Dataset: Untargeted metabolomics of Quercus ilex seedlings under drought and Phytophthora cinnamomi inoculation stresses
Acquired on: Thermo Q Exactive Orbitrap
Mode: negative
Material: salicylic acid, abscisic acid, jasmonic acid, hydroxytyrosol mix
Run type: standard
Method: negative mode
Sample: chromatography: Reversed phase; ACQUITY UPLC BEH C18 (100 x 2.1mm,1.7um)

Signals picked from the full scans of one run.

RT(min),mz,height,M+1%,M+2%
0.38,305.8847,1.9e5,-,-
0.38,311.8513,1.1e5,-,-
0.39,310.9155,9.6e5,-,-
0.39,329.8661,9.3e5,-,-
0.39,282.9206,7.3e5,-,-
0.39,156.9487,6.5e5,-,-
0.39,330.9084,5.1e5,-,-
0.39,168.9488,3.7e5,-,-
0.39,362.8878,2.6e5,-,-
0.39,187.9418,2.4e5,-,-
0.39,132.9234,1.5e5,-,-
0.39,309.9010,1.2e5,-,-
0.41,218.9702,1.0e6,-,-
0.41,222.9847,9.9e5,-,-
0.41,295.9052,9.1e5,-,-
0.41,173.9261,5.8e5,-,-
0.41,134.9879,5.6e5,-,-
0.41,241.9135,4.6e5,-,-
0.41,324.9424,4.6e5,-,-
0.41,129.9363,3.6e5,-,-
0.41,192.9935,3.1e5,-,-
0.41,162.9828,1.6e5,-,-
0.41,284.8686,1.5e5,-,-
0.42,164.9271,1.1e6,-,-
0.42,226.9661,1.0e6,-,-
0.42,164.9444,8.1e5,-,-
0.42,258.9157,6.6e5,-,-
0.42,102.9487,5.9e5,-,-
0.42,180.8996,5.8e5,-,-
0.42,372.9019,4.2e5,-,-
0.42,225.8972,4.0e5,-,-
0.42,232.9317,3.6e5,-,-
0.42,188.9331,3.5e5,-,-
0.42,230.9559,3.1e5,-,-
0.42,388.8750,2.6e5,-,-
0.43,340.8858,7.0e5,-,-
0.43,294.9147,6.5e5,-,-
0.43,210.8839,3.9e5,-,-
0.43,316.8969,3.0e5,-,-
0.43,132.8678,2.8e5,-,-
0.43,201.9324,2.5e5,-,-
0.45,310.9309,1.1e6,-,-
0.45,365.8858,9.3e5,-,-
0.45,326.9032,4.1e5,-,-
0.45,294.9535,3.9e5,-,-
0.46,406.8753,1.1e6,-,-
0.46,270.8994,1.1e6,-,-
0.46,196.9468,8.9e5,-,-
0.46,186.9389,5.8e5,-,-
0.46,303.9134,5.3e5,-,-
0.46,316.9059,5.1e5,-,-
0.46,433.8749,4.5e5,-,-
0.46,84.9907,3.9e5,-,-
0.46,334.9109,3.0e5,-,-
0.46,368.9174,2.6e5,-,-
0.46,280.9088,2.0e5,-,-
0.47,352.9031,9.9e5,-,-
0.47,374.8852,8.4e5,-,-
0.47,184.9159,5.0e5,-,-
0.47,377.8667,4.5e5,-,-
0.47,186.9294,2.5e5,-,-
0.47,166.9612,2.4e5,-,-
0.47,146.9463,2.3e5,-,-
0.47,252.9034,2.1e5,-,-
0.47,420.8909,1.4e5,-,-
0.49,218.9633,8.7e5,-,-
0.49,102.9567,8.4e5,-,-
0.49,248.9186,8.0e5,-,-
0.49,197.9632,5.4e5,-,-
0.49,310.9020,5.2e5,-,-
0.49,289.8855,5.1e5,-,-
0.49,353.8958,4.5e5,-,-
0.49,104.9538,3.4e5,-,-
0.49,307.8899,2.5e5,-,-
0.49,222.9156,2.1e5,-,-
0.49,300.8897,2.0e5,-,-
0.49,325.9009,1.1e5,-,-
0.50,118.9266,4.7e5,-,-
0.50,257.9136,4.0e5,-,-
0.50,181.0718,4.0e5,-,-
0.50,149.0242,2.2e5,-,-
0.50,275.8794,2.1e5,-,-
0.50,240.9022,1.6e5,-,-
0.50,286.9082,1.5e5,-,-
0.52,205.9321,1.0e6,-,-
0.52,113.0243,5.8e5,-,-
0.52,251.9381,5.4e5,-,-
0.52,99.9256,3.9e5,-,-
0.52,305.0486,3.8e5,-,-
0.52,228.9507,3.8e5,-,-
0.52,162.9338,3.0e5,-,-
0.52,129.9757,2.9e5,-,-
0.52,204.9363,2.6e5,-,-
0.52,191.0185,2.3e5,-,-
0.52,256.9457,2.2e5,-,-
0.52,94.9807,2.1e5,-,-
0.52,220.9428,2.1e5,-,-
0.52,245.8687,1.5e5,-,-
0.52,237.9075,1.4e5,-,-
0.52,229.8740,1.4e5,-,-
